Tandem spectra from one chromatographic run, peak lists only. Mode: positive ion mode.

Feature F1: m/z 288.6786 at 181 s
{"mz": [70.063,95.063,110.072,111.073,116.072,134.081,153.097,155.099,172.075,173.080,178.134,179.140,183.151,202.131,223.155,224.156,251.148,252.151],
 "ab": [16,11,100,32,55,8,7,7,8,8,84,21,8,8,82,10,23,16]}

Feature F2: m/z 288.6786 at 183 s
{"mz": [70.067,83.058,93.043,110.072,111.073,116.067,137.080,138.067,149.109,159.070,171.991,178.132,179.134,194.110,206.127,223.156,224.163,251.149],
 "ab": [20,11,16,100,22,11,7,7,7,7,6,68,11,7,15,77,8,17]}

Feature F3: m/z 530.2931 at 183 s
{"mz": [103.055,120.078,126.989,127.087,136.074,139.087,155.080,217.135,229.154,230.157,240.124,245.120,270.146,284.130,296.138,306.672,326.149,516.244],
 "ab": [6,6,5,13,6,6,32,7,100,7,5,10,7,5,5,6,5,5]}

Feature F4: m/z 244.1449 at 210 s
{"mz": [130.067,158.060,159.066,160.072,161.077,162.053,172.078,173.078,174.059,175.065,176.077,184.074,188.074,196.089,201.116,212.101,216.102,217.111],
 "ab": [18,58,100,62,15,31,78,18,24,22,17,46,26,19,23,22,41,18]}

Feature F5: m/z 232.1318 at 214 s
{"mz": [94.065,118.072,119.072,130.060,134.059,146.064,147.066,159.078,164.060,174.054,175.063,186.044,188.066],
 "ab": [7,8,9,16,9,43,33,16,14,9,100,7,10]}

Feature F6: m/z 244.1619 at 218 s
{"mz": [106.066,146.062,147.069,153.066,154.061,158.058,159.069,162.050,172.073,174.072,175.061,176.070,184.072,190.065,200.070,212.080,224.103,242.150],
 "ab": [11,11,9,11,11,26,100,10,32,9,32,10,38,10,10,10,10,25]}

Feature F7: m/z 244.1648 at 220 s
{"mz": [93.066,105.031,116.059,146.060,147.065,158.973,159.068,160.070,168.077,172.075,174.062,175.057,176.053,184.079,185.080,186.086,202.090,242.157],
 "ab": [5,7,5,17,8,7,100,11,10,33,6,6,8,13,24,9,6,10]}

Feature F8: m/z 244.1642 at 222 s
{"mz": [92.048,130.067,146.060,158.058,159.067,160.073,161.077,172.077,173.080,174.057,175.063,184.073,185.076,186.047,187.062,214.106,242.155,244.167],
 "ab": [6,6,10,7,81,16,5,29,12,6,12,29,9,6,5,5,16,100]}

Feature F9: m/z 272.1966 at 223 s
{"mz": [130.060,145.051,159.069,160.074,167.062,172.077,175.059,176.052,181.069,184.077,185.085,186.066,192.099,194.057,199.097,233.045,270.187,272.199],
 "ab": [10,5,47,15,5,17,7,6,7,30,17,6,6,5,6,7,24,100]}

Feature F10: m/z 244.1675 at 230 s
{"mz": [120.082,133.043,146.060,158.061,159.068,160.073,168.085,170.099,172.074,175.065,184.077,185.087,186.040,186.097,187.097,208.782,242.155,244.171],
 "ab": [4,3,4,4,50,12,5,3,29,13,18,6,3,3,3,3,12,100]}

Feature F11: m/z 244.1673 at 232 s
{"mz": [120.076,158.060,159.067,160.069,161.074,162.050,172.074,175.061,176.062,184.077,185.083,186.082,188.067,190.082,196.051,198.097,242.156,244.171],
 "ab": [3,6,66,14,4,4,12,11,3,19,4,5,5,3,3,5,11,100]}

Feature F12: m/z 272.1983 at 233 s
{"mz": [146.061,156.077,159.070,160.072,168.078,172.078,173.083,175.065,176.062,177.044,184.074,185.083,186.087,187.115,198.089,214.117,267.784,270.186],
 "ab": [6,4,100,4,10,41,7,17,4,4,73,23,7,5,8,5,6,58]}

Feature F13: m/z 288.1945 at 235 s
{"mz": [147.062,158.057,159.068,160.078,162.062,172.074,175.063,183.065,184.076,186.082,198.092,199.098,212.109,241.123,270.186,271.190,286.179,288.198],
 "ab": [6,7,37,15,8,23,10,11,30,21,23,7,8,7,85,7,39,100]}

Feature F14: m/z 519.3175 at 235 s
{"mz": [202.104,237.092,243.166,258.148,260.166,261.170,272.193,350.199,381.140,477.075],
 "ab": [5,4,3,17,100,24,4,3,6,4]}

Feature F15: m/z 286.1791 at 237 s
{"mz": [73.028,146.058,158.063,159.070,162.055,168.076,174.056,175.058,176.069,184.075,185.082,186.068,188.071,198.088,212.105,240.138,270.188,286.180],
 "ab": [12,19,12,47,17,14,16,25,17,27,13,12,16,58,13,13,35,100]}

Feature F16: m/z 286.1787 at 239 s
{"mz": [120.075,132.049,144.044,146.056,159.065,160.071,162.051,172.074,173.071,174.075,175.061,182.100,184.075,185.082,197.078,198.089,270.187,286.181],
 "ab": [8,10,10,18,25,14,43,32,10,15,46,11,29,12,9,57,14,100]}

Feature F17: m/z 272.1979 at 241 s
{"mz": [121.069,130.070,159.067,160.075,162.053,168.075,169.078,170.062,172.075,173.078,183.069,184.074,185.082,186.090,188.070,198.096,270.185,272.201],
 "ab": [2,3,42,4,2,4,4,2,20,5,2,29,13,8,2,3,26,100]}

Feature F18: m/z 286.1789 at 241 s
{"mz": [132.046,158.058,159.067,160.074,172.071,175.061,176.070,183.073,184.075,188.070,189.069,198.089,200.074,226.120,240.133,270.180,284.201,286.180],
 "ab": [11,9,62,30,21,31,7,13,22,14,7,36,15,10,7,8,14,100]}

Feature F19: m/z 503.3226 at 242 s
{"mz": [143.856,153.126,165.058,171.140,178.046,244.168,245.177,257.076,258.144,260.161,311.142,333.203,336.089,365.243,409.163,466.854],
 "ab": [7,32,6,15,8,100,11,9,11,53,6,5,6,7,5,7]}

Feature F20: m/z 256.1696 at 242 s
{"mz": [93.054,130.058,156.085,159.067,172.074,175.063,176.061,183.070,184.074,185.082,186.052,188.070,196.065,198.090,202.098,212.110,252.950,256.172],
 "ab": [15,13,18,38,26,84,13,17,100,33,74,41,15,100,13,21,25,18]}

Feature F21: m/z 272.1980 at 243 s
{"mz": [158.059,159.066,160.076,162.058,168.078,169.086,172.075,173.079,175.062,176.065,183.075,184.075,185.082,186.090,187.090,199.096,270.185,272.201],
 "ab": [3,32,7,3,5,3,34,9,4,3,3,44,28,13,4,3,45,100]}

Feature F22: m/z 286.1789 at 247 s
{"mz": [146.060,154.067,156.079,159.065,162.054,172.078,174.053,175.065,176.065,183.070,184.075,186.066,198.093,200.066,202.083,226.117,240.144,286.181],
 "ab": [28,8,9,58,20,20,16,34,12,13,23,27,35,10,11,8,11,100]}

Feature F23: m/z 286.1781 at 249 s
{"mz": [146.058,158.061,159.067,160.076,170.061,172.077,175.061,176.073,183.071,184.073,185.077,186.079,198.088,199.095,200.074,212.104,226.118,286.178],
 "ab": [8,7,73,10,8,19,40,12,18,44,7,17,29,18,8,11,10,100]}

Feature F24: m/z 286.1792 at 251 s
{"mz": [132.044,158.062,159.068,160.071,162.056,172.073,175.065,183.062,184.073,185.080,186.085,188.070,198.090,199.097,226.122,270.188,284.192,286.180],
 "ab": [8,8,60,8,13,17,39,9,35,17,13,7,31,7,9,12,9,100]}

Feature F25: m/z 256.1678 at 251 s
{"mz": [146.059,147.064,159.071,167.135,172.077,174.053,175.061,184.075,185.088,186.057,188.070,199.097,200.060,206.797,209.076,212.918,252.948,256.167],
 "ab": [37,25,31,10,22,16,100,57,13,55,10,37,17,13,10,12,12,22]}

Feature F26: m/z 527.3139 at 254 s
{"mz": [184.075,211.119,213.161,245.028,260.167,261.159,267.168,270.185,271.195,272.195,273.203,301.891,313.153,334.724,341.298,381.267,382.273,428.243],
 "ab": [7,5,7,6,7,9,5,100,11,13,4,6,10,6,6,5,5,7]}

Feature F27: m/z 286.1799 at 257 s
{"mz": [130.066,146.058,158.060,159.067,162.057,172.076,175.061,183.067,184.075,185.082,186.080,188.069,196.078,198.090,199.101,202.088,226.122,286.181],
 "ab": [9,13,10,32,13,24,21,9,37,9,10,16,8,27,9,9,7,100]}

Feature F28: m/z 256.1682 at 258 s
{"mz": [129.073,146.061,158.058,159.067,160.073,168.080,172.073,173.079,175.062,184.076,185.084,186.054,187.064,188.068,199.061,200.074,202.084,256.169],
 "ab": [8,29,13,99,14,22,51,19,62,49,27,100,13,12,9,12,12,60]}

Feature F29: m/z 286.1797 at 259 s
{"mz": [146.056,159.066,160.071,162.055,172.074,174.054,175.060,183.066,184.073,185.081,186.083,188.070,198.091,199.097,226.121,240.142,284.201,286.180],
 "ab": [9,44,6,18,24,11,18,15,44,12,9,11,56,14,8,7,7,100]}

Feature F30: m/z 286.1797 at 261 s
{"mz": [146.058,158.059,159.067,160.072,162.054,172.077,174.055,175.061,183.066,184.073,185.082,186.080,188.069,198.088,199.094,200.098,240.137,286.180],
 "ab": [13,22,64,12,18,24,8,31,18,40,16,16,8,49,12,9,8,100]}

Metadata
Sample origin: Pseudomonas aeruginosa
Acquired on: microTOF LC
This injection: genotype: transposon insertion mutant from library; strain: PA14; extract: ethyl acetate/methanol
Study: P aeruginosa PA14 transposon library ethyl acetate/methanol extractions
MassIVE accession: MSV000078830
